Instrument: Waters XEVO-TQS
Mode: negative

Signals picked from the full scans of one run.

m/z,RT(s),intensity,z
223.108,34,8.0e7,-
223.172,34,6.9e7,-
223.237,34,6.4e7,-
325.089,37,7.7e7,-
325.025,37,7.6e7,-
325.217,37,7.3e7,-
222.980,37,7.3e7,-
324.897,37,7.2e7,-
324.961,37,7.2e7,-
324.833,37,7.1e7,-
325.153,37,7.1e7,-
325.281,37,6.6e7,-
324.769,37,6.4e7,-
325.345,37,6.3e7,-
324.705,37,6.1e7,-
324.641,37,5.7e7,-
223.301,37,5.1e7,-
325.409,37,4.9e7,-
324.577,37,4.3e7,-
325.473,37,3.9e7,-
223.365,37,3.1e7,-
324.513,37,2.6e7,-
223.877,37,2.2e7,-
296.922,37,2.0e7,-
296.858,37,2.0e7,-
223.429,37,1.9e7,-
299.034,37,1.9e7,-
299.162,37,1.9e7,-
224.133,37,1.9e7,-
296.986,37,1.9e7,-
223.813,37,1.9e7,-
326.177,37,1.8e7,-
299.098,37,1.8e7,-
297.050,37,1.8e7,-
296.794,37,1.8e7,-
223.493,37,1.7e7,-
297.178,37,1.7e7,-
299.226,37,1.7e7,-
326.113,37,1.6e7,-
224.069,37,1.5e7,-
296.666,37,1.5e7,-
297.306,37,1.3e7,-
296.538,37,1.3e7,-
223.941,40,1.8e7,-
224.005,40,1.8e7,-
254.606,42,1.3e8,-
255.502,42,1.3e8,-
255.566,42,1.3e8,-
451.582,42,1.3e8,-
484.548,42,1.3e8,-
450.109,42,1.3e8,-
449.981,42,1.3e8,-
450.237,42,1.3e8,-
450.173,42,1.3e8,-
283.030,42,1.2e8,-
283.094,42,1.2e8,-
450.045,42,1.2e8,-
283.222,42,1.2e8,-
449.917,42,1.2e8,-
283.158,42,1.2e8,-
449.853,42,1.2e8,-
283.414,42,1.1e8,-
282.966,42,1.1e8,-
283.350,42,1.1e8,-
283.286,42,1.1e8,-
450.302,42,1.1e8,-
451.518,42,1.1e8,-
282.902,42,1.1e8,-
282.838,42,9.9e7,-
283.478,42,9.8e7,-
450.430,42,9.8e7,-
282.774,42,9.8e7,-
450.494,42,8.5e7,-
282.710,42,8.1e7,-
478.083,42,7.5e7,-
450.558,42,6.5e7,-
283.542,42,6.5e7,-
241.034,42,5.5e7,-
283.606,42,4.7e7,-
451.454,42,4.6e7,-
240.970,42,4.4e7,-
450.686,42,3.9e7,-
451.070,42,3.6e7,-
283.670,42,3.6e7,-
450.878,42,3.3e7,-
450.942,42,3.1e7,-
283.734,42,3.0e7,-
223.685,42,2.0e7,-
223.749,42,2.0e7,-
254.670,45,1.3e8,-
254.734,45,1.3e8,-
254.798,45,1.3e8,-
254.862,45,1.3e8,-
254.926,45,1.3e8,-
254.990,45,1.3e8,-
255.054,45,1.3e8,-
255.118,45,1.3e8,-
255.246,45,1.3e8,-
255.310,45,1.3e8,-
255.374,45,1.3e8,-
255.438,45,1.3e8,-
255.182,45,1.3e8,-
719.463,45,1.3e8,-
223.621,45,1.8e7,-
223.557,45,1.7e7,-
214.786,47,3.6e7,-
214.722,47,3.5e7,-
214.850,47,3.4e7,-
214.914,47,3.4e7,-
214.978,47,3.3e7,-
214.594,47,3.3e7,-
214.658,47,3.2e7,-
212.801,47,3.2e7,-
212.865,47,3.1e7,-
212.737,47,3.0e7,-
215.042,47,2.9e7,-
214.530,47,2.9e7,-
212.545,47,2.8e7,-
212.993,47,2.8e7,-
212.609,47,2.6e7,-
212.673,47,2.5e7,-
214.338,47,2.5e7,-
214.402,47,2.5e7,-
212.417,47,2.4e7,-
212.481,47,2.4e7,-
213.057,47,2.1e7,-
213.121,47,1.8e7,-
141.225,47,1.4e7,-
212.929,50,2.9e7,-
214.466,50,2.7e7,-
215.106,50,2.2e7,-
214.274,50,1.7e7,-
141.033,50,1.4e7,-
314.718,50,1.4e7,-
215.170,50,1.3e7,-
205.631,53,2.8e7,-
312.478,53,2.2e7,-
335.588,53,1.9e7,-
303.836,53,1.6e7,-
303.708,53,1.6e7,-
314.654,53,1.5e7,-
303.579,53,1.3e7,-
303.451,53,1.3e7,-
314.462,53,1.3e7,-
311.005,55,8.2e7,-
325.281,55,7.2e7,-
310.877,55,7.1e7,-
310.813,55,7.0e7,-
324.961,55,6.9e7,-
311.262,55,6.9e7,-
324.769,55,6.9e7,-
310.941,55,6.8e7,-
325.025,55,6.8e7,-
310.685,55,6.6e7,-
324.705,55,6.5e7,-
115.104,55,6.4e7,-
324.897,55,6.3e7,-
114.912,55,6.3e7,-
114.784,55,6.3e7,-
114.848,55,6.2e7,-
310.749,55,6.0e7,-
324.641,55,5.6e7,-
114.656,55,5.3e7,-
311.390,55,5.2e7,-
310.621,55,5.1e7,-
310.557,55,4.3e7,-
339.045,55,4.2e7,-
338.917,55,4.0e7,-
339.301,55,3.9e7,-
339.173,55,3.9e7,-
339.109,55,3.8e7,-
338.981,55,3.8e7,-
339.237,55,3.8e7,-
62.027,55,3.8e7,-
311.454,55,3.7e7,-
338.853,55,3.4e7,-
338.789,55,3.4e7,-
116.897,55,3.4e7,-
339.365,55,3.3e7,-
116.833,55,3.3e7,-
203.646,55,3.3e7,-
203.774,55,3.2e7,-
116.769,55,3.0e7,-
61.707,55,3.0e7,-
204.030,55,3.0e7,-
311.518,55,3.0e7,-
116.961,55,3.0e7,-
115.232,55,2.9e7,-
205.759,55,2.9e7,-
116.704,55,2.7e7,-
338.661,55,2.7e7,-
339.429,55,2.7e7,-
296.922,55,2.5e7,-
296.858,55,2.5e7,-
204.095,55,2.5e7,-
312.350,55,2.4e7,-
116.576,55,2.4e7,-
312.158,55,2.3e7,-
312.286,55,2.3e7,-
297.050,55,2.3e7,-
